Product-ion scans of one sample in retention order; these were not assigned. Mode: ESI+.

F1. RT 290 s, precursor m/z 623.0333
Mass	Abundance
125.0053	0.305
248.9185	0.310
295.1115	0.310
324.9326	0.269
375.2392	0.294
415.9639	0.487
420.2227	0.355
477.9821	0.406
513.4220	0.421
519.8058	0.274
536.9164	0.345
540.0049	1.000
602.0368	0.310
623.0392	0.690

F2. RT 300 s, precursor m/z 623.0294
Mass	Abundance
245.0387	0.530
247.1622	0.548
289.9405	0.496
314.9597	0.539
317.0303	0.496
354.6822	0.565
379.1072	0.513
433.7355	0.583
520.4858	0.530
535.6827	0.530
540.0060	1.000
541.0123	0.478
558.0211	0.765
623.0367	0.791

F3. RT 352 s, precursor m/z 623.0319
Mass	Abundance
92.0552	0.691
125.9918	0.815
275.1306	0.778
284.0276	0.802
351.1104	0.926
358.8762	0.704
367.1854	0.729
486.4206	0.741
498.8530	0.765
516.4172	0.790
540.0081	1.000
558.0872	0.802
618.9661	0.716
620.6982	0.765

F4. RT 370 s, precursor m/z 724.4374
Mass	Abundance
135.0006	0.084
282.9599	0.074
294.8452	0.075
311.1298	0.079
311.3157	0.074
313.3217	0.125
325.1461	0.090
381.1458	0.078
437.1939	1.000
438.1961	0.112
439.1977	0.084
453.1555	0.100
455.1984	0.099
483.7455	0.092

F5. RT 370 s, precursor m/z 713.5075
Mass	Abundance
136.0767	0.090
170.9635	0.081
184.9132	0.093
235.1706	0.077
246.9591	0.083
282.2785	0.241
283.2748	0.077
299.3054	1.000
299.3595	0.126
300.3064	0.207
344.9937	0.093
394.2726	0.082
437.1914	0.321
438.1933	0.140

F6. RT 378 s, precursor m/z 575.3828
Mass	Abundance
145.1048	0.080
188.9982	0.089
261.0779	0.076
276.9205	0.076
288.1957	1.000
289.2021	0.225
303.0869	0.081
320.1859	0.101
333.0954	0.080
354.1136	0.072
416.0242	0.073
419.0461	0.088
438.8342	0.072
479.1443	0.071

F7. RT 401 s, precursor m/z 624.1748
Mass	Abundance
167.0127	0.082
211.0267	0.069
224.9178	0.070
254.0281	0.068
304.1536	0.070
344.1820	0.068
345.2006	0.072
356.7517	0.078
378.0526	0.141
390.1236	0.093
509.1478	0.078
531.6236	0.068
540.0064	0.116
622.0291	1.000

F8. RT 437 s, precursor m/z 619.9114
Mass	Abundance
144.0772	1.000
175.1133	0.536
185.8174	0.674
188.1031	0.464
252.1847	0.486
298.7906	0.471
305.1670	0.442
305.2108	0.558
319.2273	0.449
335.2978	0.515
353.1869	0.486
391.4443	0.529
496.2686	0.449
519.3308	0.587

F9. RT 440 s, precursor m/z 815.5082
Mass	Abundance
86.0995	0.137
137.0640	0.114
144.0628	0.110
184.0732	1.000
204.0883	0.102
309.1941	0.109
339.2986	0.107
366.1426	0.173
394.2057	0.109
422.2791	0.119
425.2867	0.121
697.3564	0.103
755.1556	0.114
815.5154	0.210

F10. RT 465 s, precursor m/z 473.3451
Mass	Abundance
98.0190	0.127
130.9299	0.112
136.9499	0.098
142.9459	0.108
155.0558	0.108
164.9333	0.098
174.9974	0.105
178.9267	0.122
261.1099	0.105
285.1341	0.100
301.1354	0.122
324.3380	0.107
431.4451	0.115
473.3441	1.000

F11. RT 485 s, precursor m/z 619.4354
Mass	Abundance
87.9352	0.172
89.0628	0.210
127.1502	0.188
147.0774	0.225
209.1161	0.210
245.1975	0.159
291.2326	0.295
309.2025	0.157
321.2323	0.193
325.2217	0.164
405.2656	0.159
477.9835	0.176
540.0213	0.225
619.4386	1.000

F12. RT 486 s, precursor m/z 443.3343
Mass	Abundance
95.0816	0.090
107.0833	0.114
123.0837	0.107
156.0476	0.102
159.0190	0.104
233.1389	0.097
272.0008	0.097
282.1515	0.104
302.0082	0.095
333.2950	0.112
348.7144	0.094
352.8356	0.102
400.2036	0.109
443.3342	1.000

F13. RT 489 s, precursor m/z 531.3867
Mass	Abundance
149.0608	0.071
198.0678	0.060
215.1413	0.062
221.0799	0.062
247.1343	0.072
261.0556	0.067
291.1436	0.065
295.1220	0.064
316.9917	0.060
333.9996	0.071
347.2573	0.083
489.2966	0.086
490.2953	0.099
531.3849	1.000

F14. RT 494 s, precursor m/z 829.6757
Mass	Abundance
104.9954	0.121
133.0882	0.117
175.1420	0.140
184.0723	1.000
185.0766	0.204
199.1686	0.207
204.0899	0.136
259.2055	0.112
293.1547	0.106
396.2130	0.105
513.2734	0.126
555.3602	0.136
560.5081	0.170
577.3388	0.129

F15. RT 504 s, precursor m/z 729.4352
Mass	Abundance
83.0179	0.100
86.0977	0.186
164.0437	0.115
184.0728	1.000
222.1451	0.097
315.1009	0.181
351.2915	0.097
378.3289	0.279
435.3269	0.090
437.3229	0.177
531.2711	0.112
583.3793	0.308
589.5461	0.104
729.4382	0.777

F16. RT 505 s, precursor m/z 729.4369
Mass	Abundance
163.1539	0.098
184.0741	1.000
238.1830	0.099
283.0304	0.109
301.1798	0.106
373.2207	0.092
375.2511	0.138
375.2776	0.119
378.3363	0.168
380.3626	0.119
578.2089	0.095
592.5220	0.092
713.6497	0.104
729.4421	0.231

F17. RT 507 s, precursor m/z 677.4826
Mass	Abundance
156.1172	0.129
166.0868	0.125
184.0726	0.136
227.1953	0.174
237.8395	0.123
349.2318	0.143
349.2665	0.214
350.2658	0.193
351.2493	0.376
377.0707	0.122
378.3294	0.207
535.4719	0.183
536.4762	0.210
677.4771	1.000

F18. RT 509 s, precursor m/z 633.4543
Mass	Abundance
124.1068	0.206
137.0733	0.180
269.0582	0.166
289.1458	0.211
311.1860	0.177
317.2003	0.186
329.1384	0.186
349.2643	0.175
351.2488	0.349
363.2727	0.180
387.6815	0.197
400.3307	0.192
631.4524	0.169
633.4533	1.000

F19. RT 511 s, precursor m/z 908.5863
Mass	Abundance
89.0628	0.146
144.0627	0.123
162.0751	0.437
224.0184	0.129
265.2860	0.154
283.0201	0.207
300.8967	0.148
307.9962	0.127
311.2536	0.172
330.0730	0.129
575.5043	1.000
576.5013	0.273
630.7169	0.131
908.5940	0.222

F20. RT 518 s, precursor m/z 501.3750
Mass	Abundance
97.1003	0.092
101.0693	0.112
135.0031	0.163
135.0816	0.097
139.1103	0.078
145.1193	0.077
184.0765	0.097
237.1718	0.086
239.1227	0.078
241.1217	0.083
248.0540	0.081
332.1531	0.083
363.1101	0.089
501.3774	1.000

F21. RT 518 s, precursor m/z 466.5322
Mass	Abundance
91.0568	0.283
125.0543	0.168
130.0672	0.205
138.9157	0.186
156.0874	0.202
159.0817	0.214
178.1381	0.211
189.0038	0.220
245.1105	0.202
273.1233	0.193
288.2679	0.220
344.1713	0.183
351.1874	0.202
466.5360	1.000

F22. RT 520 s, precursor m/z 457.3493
Mass	Abundance
96.0863	0.057
121.0653	0.059
125.1275	0.075
147.1134	0.066
155.0212	0.064
163.0852	0.069
212.0761	0.058
226.2582	0.070
264.2510	0.072
301.0967	0.058
343.2167	0.059
439.3671	0.060
455.2407	0.060
457.3492	1.000

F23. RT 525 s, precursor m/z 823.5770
Mass	Abundance
102.0891	0.164
120.8600	0.145
133.0859	0.169
177.1103	0.140
184.0749	0.879
185.0717	0.285
224.0128	0.159
294.1396	0.190
314.0930	0.150
402.9405	0.143
484.3105	0.159
531.1845	0.152
638.6400	0.143
823.5791	1.000

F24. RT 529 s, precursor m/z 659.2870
Mass	Abundance
100.0367	0.145
121.0304	0.162
133.0912	0.141
147.1159	0.141
177.1206	0.141
312.2985	0.154
319.2179	0.220
333.2732	0.203
335.2501	0.158
373.7852	0.166
389.2564	0.211
520.5083	0.154
527.1918	0.143
659.2825	1.000

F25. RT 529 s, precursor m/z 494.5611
Mass	Abundance
167.0872	0.084
180.9077	0.087
201.0864	0.083
210.9979	0.083
215.1470	0.079
247.2060	0.104
301.1796	0.095
319.3031	0.080
351.2876	0.073
353.1678	0.077
407.6860	0.084
431.3007	0.080
448.3541	0.085
494.5633	1.000

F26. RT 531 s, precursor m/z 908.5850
Mass	Abundance
111.1158	0.068
162.0755	0.519
184.0757	0.110
311.2819	0.067
312.2582	0.112
334.0888	0.091
372.3224	0.070
435.2977	0.061
575.5010	1.000
576.5074	0.277
577.5078	0.157
652.9240	0.057
653.4675	0.066
908.5852	0.288

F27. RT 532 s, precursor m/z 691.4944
Mass	Abundance
60.0530	0.055
178.8762	0.050
184.0725	0.287
185.0755	0.064
188.0675	0.052
204.0853	0.056
206.7776	0.050
285.0167	0.058
363.2765	0.061
364.2963	0.069
373.3395	0.057
505.2978	0.051
547.4735	0.074
691.4966	1.000

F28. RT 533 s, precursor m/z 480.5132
Mass	Abundance
102.0949	0.064
124.0891	0.056
142.1201	0.056
147.0845	0.057
172.0517	0.061
181.0869	0.055
228.2342	0.130
254.2867	0.104
256.2642	0.093
257.2665	0.110
309.3372	0.064
325.3734	0.062
408.8466	0.054
480.5133	1.000

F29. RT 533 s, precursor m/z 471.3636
Mass	Abundance
102.0788	0.169
109.0974	0.114
183.0502	0.114
201.1371	0.114
244.1837	0.127
246.9873	0.120
255.1762	0.127
257.1391	0.120
260.1569	0.125
369.2679	0.131
409.0396	0.131
435.7996	0.118
469.5120	0.118
471.3639	1.000

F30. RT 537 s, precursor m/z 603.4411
Mass	Abundance
124.0869	0.138
135.0676	0.060
264.0637	0.061
307.1805	0.088
308.1970	0.068
321.2062	0.073
323.3044	0.058
367.1816	0.059
373.9505	0.061
379.8857	0.067
388.3511	0.066
549.4990	0.059
571.8832	0.058
603.4443	1.000

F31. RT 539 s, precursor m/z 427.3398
Mass	Abundance
81.0680	0.109
121.1026	0.124
125.0810	0.127
131.0015	0.133
151.1430	0.109
204.1963	0.120
252.1405	0.127
261.2286	0.109
311.2970	0.137
324.3257	1.000
325.3268	0.141
362.0957	0.105
425.3291	0.107
427.3407	0.554

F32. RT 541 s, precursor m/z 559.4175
Mass	Abundance
195.0076	0.081
239.2395	0.082
251.0873	0.070
260.1603	0.116
279.1513	0.070
296.3595	0.070
308.1222	0.067
335.2504	0.096
421.3322	0.109
499.3374	0.076
512.5312	0.072
517.3214	0.139
518.3326	0.088
559.4160	1.000

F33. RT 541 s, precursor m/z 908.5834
Mass	Abundance
85.0258	0.116
95.0933	0.133
96.0444	0.146
162.0761	0.792
184.0726	0.145
226.1987	0.114
311.2566	0.207
316.0864	0.134
339.2836	0.116
369.3638	0.119
575.5026	1.000
576.5029	0.489
577.5129	0.198
630.5428	0.118

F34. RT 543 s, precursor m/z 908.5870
Mass	Abundance
126.0520	0.096
161.9399	0.135
162.0764	0.488
311.2580	0.160
312.2635	0.104
334.0872	0.117
340.2854	0.143
497.0744	0.098
575.2919	0.101
575.5008	1.000
576.5066	0.322
577.4985	0.116
808.6286	0.104
908.5790	0.113

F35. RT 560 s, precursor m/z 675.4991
Mass	Abundance
124.1157	0.132
125.1320	0.127
164.9257	0.130
195.1236	0.156
228.1999	0.136
321.2383	0.160
359.2905	0.151
381.1886	0.130
404.3243	0.143
421.2747	0.147
535.4741	0.309
536.4698	0.197
672.6317	0.132
675.4992	1.000

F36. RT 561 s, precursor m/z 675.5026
Mass	Abundance
98.9621	0.097
102.0749	0.161
126.0543	0.088
155.1748	0.088
186.0721	0.106
260.1667	0.088
316.2949	0.088
331.2082	0.114
377.2599	0.147
394.3316	0.088
535.4731	0.111
536.4721	0.114
576.3845	0.110
675.4999	1.000

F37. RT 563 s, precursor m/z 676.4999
Mass	Abundance
160.1188	0.254
197.1513	0.239
258.0805	0.246
264.2609	0.277
288.1902	0.223
311.2002	0.242
347.2869	0.315
365.2152	0.219
413.2801	0.235
506.5052	0.250
535.4689	0.373
562.0484	0.212
674.5475	0.215
676.5021	1.000

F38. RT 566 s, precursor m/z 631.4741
Mass	Abundance
95.0854	0.141
104.1092	0.131
124.0913	0.152
126.0587	0.129
138.9976	0.134
163.9062	0.131
199.0957	0.152
237.1225	0.152
265.2764	0.129
307.3164	0.138
336.7549	0.148
389.2917	0.126
447.2773	0.148
631.4702	1.000

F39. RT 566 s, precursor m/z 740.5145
Mass	Abundance
120.9653	0.200
164.0075	1.000
184.0726	0.426
260.1625	0.281
575.5035	0.532
576.5065	0.229
597.4826	0.441
598.4905	0.302
599.5026	0.181
600.4974	0.156
603.5336	0.222
695.4573	0.293
738.5001	0.385
740.5195	0.202

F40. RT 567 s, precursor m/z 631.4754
Mass	Abundance
166.0945	0.141
178.1274	0.151
208.1348	0.123
236.1137	0.119
256.2667	0.119
260.1612	0.279
267.1446	0.115
277.1555	0.126
282.2784	0.121
329.2431	0.125
374.3082	0.119
587.5139	0.115
629.5316	0.119
631.4733	1.000

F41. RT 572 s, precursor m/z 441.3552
Mass	Abundance
95.0835	0.158
96.0921	0.208
101.0732	0.163
127.1188	0.131
130.1532	0.152
157.1121	0.127
184.0304	0.127
184.0736	0.127
200.0785	0.124
282.1646	0.131
403.3588	0.131
421.3807	0.192
438.5108	0.251
441.3528	1.000

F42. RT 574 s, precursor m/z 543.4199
Mass	Abundance
81.0697	0.135
95.0835	0.123
111.0669	0.119
135.0837	0.131
260.1656	0.193
268.7778	0.119
282.2849	0.136
360.2895	0.119
362.3071	0.127
494.3656	0.158
495.5552	0.144
541.3425	0.135
541.8467	0.144
543.4182	1.000

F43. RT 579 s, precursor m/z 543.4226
Mass	Abundance
124.0847	0.122
168.0367	0.105
176.1695	0.107
191.0395	0.105
199.0592	0.120
199.1322	0.127
200.1292	0.105
230.2464	0.107
238.2074	0.108
264.1283	0.155
497.3934	0.141
497.4333	0.108
541.4083	0.203
543.4227	1.000

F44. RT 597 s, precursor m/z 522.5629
Mass	Abundance
85.0990	0.172
100.0764	0.153
101.0699	0.340
121.1003	0.155
169.0896	0.158
183.0959	0.172
233.2298	0.207
240.2623	0.153
261.2095	0.153
289.2572	0.177
348.6696	0.153
475.3228	0.204
478.4569	0.155
522.5702	1.000

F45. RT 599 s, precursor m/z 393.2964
Mass	Abundance
107.0893	0.039
114.9505	0.035
121.0314	0.050
121.1003	0.034
124.1599	0.039
125.0830	0.038
149.0235	1.000
150.0267	0.148
167.0325	0.050
184.0734	0.045
218.0224	0.040
230.1647	0.034
321.1810	0.038
393.2976	0.138

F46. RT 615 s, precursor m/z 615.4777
Mass	Abundance
111.0774	0.121
131.1074	0.139
133.0843	0.273
137.1338	0.150
138.0758	0.158
240.1040	0.132
263.1697	0.171
264.2704	0.260
283.2676	0.124
465.3778	0.135
523.4696	0.128
613.3389	0.130
613.4710	0.171
615.4830	1.000

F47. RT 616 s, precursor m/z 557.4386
Mass	Abundance
95.0873	0.120
121.0653	0.163
165.0610	0.144
213.1195	0.152
229.1617	0.167
230.0774	0.133
299.0995	0.122
370.1890	0.122
374.3310	0.174
422.3074	0.124
429.2555	0.135
493.1024	0.157
555.4199	0.197
557.4338	1.000

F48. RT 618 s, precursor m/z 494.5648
Mass	Abundance
153.0844	0.031
166.0814	0.031
193.0502	0.033
221.1120	0.041
243.2991	0.031
268.3026	0.057
268.3248	0.032
270.3065	0.038
273.7899	0.034
291.8320	0.034
310.8211	0.034
441.0016	0.038
478.5421	0.061
494.5644	1.000

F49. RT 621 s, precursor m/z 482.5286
Mass	Abundance
98.9857	0.042
101.0771	0.051
148.0866	0.041
172.1176	0.038
226.2561	0.054
254.2838	0.184
258.2773	0.048
266.2516	0.039
282.3141	0.075
286.3133	0.076
464.5184	0.111
465.5171	0.057
480.5472	0.153
482.5269	1.000

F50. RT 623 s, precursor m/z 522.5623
Mass	Abundance
101.0737	0.041
147.1111	0.036
196.1422	0.047
221.1980	0.038
255.1318	0.039
261.1807	0.055
267.2712	0.039
268.2973	0.053
270.2799	0.133
436.7588	0.045
443.4265	0.040
506.5679	0.047
520.5792	0.058
522.5611	1.000

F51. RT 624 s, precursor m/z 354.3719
Mass	Abundance
81.0690	0.105
82.0824	0.111
107.0812	0.154
128.0686	0.110
144.1449	0.138
148.0892	0.111
165.9792	0.107
184.0710	0.257
189.1349	0.108
264.2644	0.192
271.1622	0.107
284.2967	0.382
285.2997	0.108
354.3720	1.000

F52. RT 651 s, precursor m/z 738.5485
Mass	Abundance
184.0697	0.423
257.1484	0.071
319.1501	0.075
367.0974	0.089
378.0781	0.112
484.3242	0.076
597.4872	0.086
601.5114	0.104
616.4163	0.071
720.5521	0.076
729.4904	0.073
735.4833	0.076
736.5273	0.079
738.5483	1.000

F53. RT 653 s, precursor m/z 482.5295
Mass	Abundance
98.9818	0.091
101.0685	0.064
226.2518	0.075
240.2267	0.065
254.2814	0.161
255.2902	0.069
258.2814	0.067
259.2761	0.062
271.2861	0.077
282.3205	0.077
464.5131	0.126
465.5625	0.086
480.5503	0.156
482.5302	1.000

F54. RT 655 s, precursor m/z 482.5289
Mass	Abundance
95.0835	0.103
216.1510	0.057
240.2316	0.117
254.2792	0.123
258.2737	0.101
282.3156	0.105
299.3082	0.059
301.2485	0.057
326.2969	0.060
337.3606	0.080
464.5150	0.189
465.5285	0.083
480.5464	0.122
482.5287	1.000

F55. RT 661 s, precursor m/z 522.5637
Mass	Abundance
102.0910	0.116
127.0585	0.116
135.1186	0.108
156.0825	0.102
184.1385	0.106
193.1197	0.104
215.1793	0.156
270.3260	0.123
301.1370	0.151
321.1176	0.121
506.5717	0.197
509.1036	0.119
520.5771	0.156
522.5605	1.000

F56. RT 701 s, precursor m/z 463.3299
Mass	Abundance
137.1315	0.192
191.0369	0.192
224.0721	0.213
239.0815	0.327
241.0908	0.216
251.0830	1.000
252.0849	0.198
321.2491	0.219
351.2054	0.210
352.2063	0.195
353.2203	0.207
363.2039	0.219
461.4169	0.228
463.3233	0.378

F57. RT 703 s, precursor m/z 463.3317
Mass	Abundance
82.9490	0.413
88.0769	0.398
109.1002	0.406
187.8631	0.413
194.1761	0.478
229.1919	0.449
251.0851	1.000
287.1550	0.406
323.2365	0.427
331.1599	0.478
404.4136	0.413
417.3266	0.457
460.4128	0.427
461.4071	0.522

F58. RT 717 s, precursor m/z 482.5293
Mass	Abundance
143.0151	0.069
226.2549	0.087
230.2544	0.115
240.2615	0.096
254.2833	0.182
255.2843	0.069
268.3072	0.065
282.3149	0.092
287.1588	0.067
464.5163	0.166
465.5149	0.110
466.5308	0.084
480.5549	0.214
482.5289	1.000

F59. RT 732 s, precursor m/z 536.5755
Mass	Abundance
101.0753	0.085
165.1608	0.078
285.3023	0.082
308.8799	0.075
335.2542	0.106
344.2599	0.075
366.4016	0.072
426.8017	0.075
490.3130	0.083
493.3768	0.081
520.3959	0.076
521.4847	0.076
534.3892	0.077
536.5759	1.000

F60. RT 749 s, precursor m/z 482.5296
Mass	Abundance
205.2059	0.069
226.2565	0.059
254.2822	0.215
257.1681	0.058
258.2801	0.112
259.2905	0.058
282.3107	0.114
287.1586	0.061
410.1987	0.062
464.5197	0.172
465.5283	0.061
480.4335	0.077
480.5468	0.134
482.5287	1.000

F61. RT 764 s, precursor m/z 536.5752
Mass	Abundance
95.0545	0.114
101.0753	0.102
229.1259	0.127
236.9943	0.111
243.1725	0.093
249.9233	0.114
265.2831	0.109
283.2981	0.093
284.2980	0.093
341.1211	0.121
391.3971	0.099
404.3021	0.102
485.4658	0.101
536.5734	1.000

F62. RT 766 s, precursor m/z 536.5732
Mass	Abundance
107.0916	0.163
109.1024	0.139
122.1022	0.152
137.1362	0.150
139.1079	0.129
172.1171	0.179
203.8641	0.137
227.1264	0.146
264.2642	0.159
268.0551	0.129
278.9820	0.124
399.2897	0.155
413.3124	0.144
536.5751	1.000

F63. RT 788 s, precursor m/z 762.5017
Mass	Abundance
98.9860	0.060
150.0944	0.065
158.9642	0.061
183.9825	0.062
184.0739	1.000
185.0950	0.067
185.9885	0.068
327.2344	0.064
441.2508	0.070
480.2496	0.068
506.2569	0.062
577.5153	0.136
760.4850	0.061
762.5020	0.724

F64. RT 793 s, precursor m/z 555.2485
Mass	Abundance
144.0773	0.130
198.9614	0.126
211.0155	0.130
229.0119	0.126
245.0360	0.156
268.0613	1.000
269.0651	0.204
270.0632	0.567
273.2022	0.158
309.0867	0.752
310.0887	0.135
311.0871	0.564
313.2235	0.128
472.2130	0.166

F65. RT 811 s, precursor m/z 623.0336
Mass	Abundance
248.9185	0.500
292.9506	0.478
376.9045	0.625
414.8047	0.478
433.6983	0.493
442.0086	0.529
445.7945	0.617
515.2027	0.522
516.1506	0.537
536.1338	0.537
539.9999	0.787
558.0109	0.471
597.7672	0.559
623.0334	1.000

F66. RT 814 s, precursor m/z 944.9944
Mass	Abundance
149.9454	0.876
188.9162	0.742
208.0945	0.663
229.9840	0.697
232.9264	0.697
244.9204	0.708
397.3731	0.663
491.4222	0.854
772.3712	0.821
774.1565	0.798
784.5278	0.719
814.1091	0.854
832.7435	0.719
944.9966	1.000

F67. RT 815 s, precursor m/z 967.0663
Mass	Abundance
163.1080	0.076
211.1451	0.078
248.8996	0.116
268.0938	0.081
717.2377	0.093
773.5316	0.080
776.7136	0.111
816.2485	0.103
838.9843	0.096
871.5129	0.084
920.4341	0.075
922.0146	1.000
923.0079	0.260
924.0084	0.102

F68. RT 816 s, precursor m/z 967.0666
Mass	Abundance
149.9843	0.049
575.2678	0.053
656.0919	0.097
762.5801	0.055
785.0511	0.054
792.0619	0.059
808.8260	0.055
810.6643	0.060
859.5248	0.068
876.8434	0.050
897.3928	0.061
922.0074	1.000
923.0142	0.219
924.0099	0.126

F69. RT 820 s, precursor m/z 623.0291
Mass	Abundance
216.1978	0.447
230.8922	0.441
273.9810	0.447
350.8332	0.454
380.4127	0.421
399.9886	0.493
415.9774	0.447
425.7539	0.461
475.9979	0.783
534.8274	0.441
540.0115	0.961
542.9069	0.461
558.0143	0.540
623.0259	1.000

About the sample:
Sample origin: Pseudomonas aeruginosa
Acquired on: maXis
Strain: PACF09
Treatment: no bicarbonate (control)
Study: Bicarbonate and Pseudomonas 3D
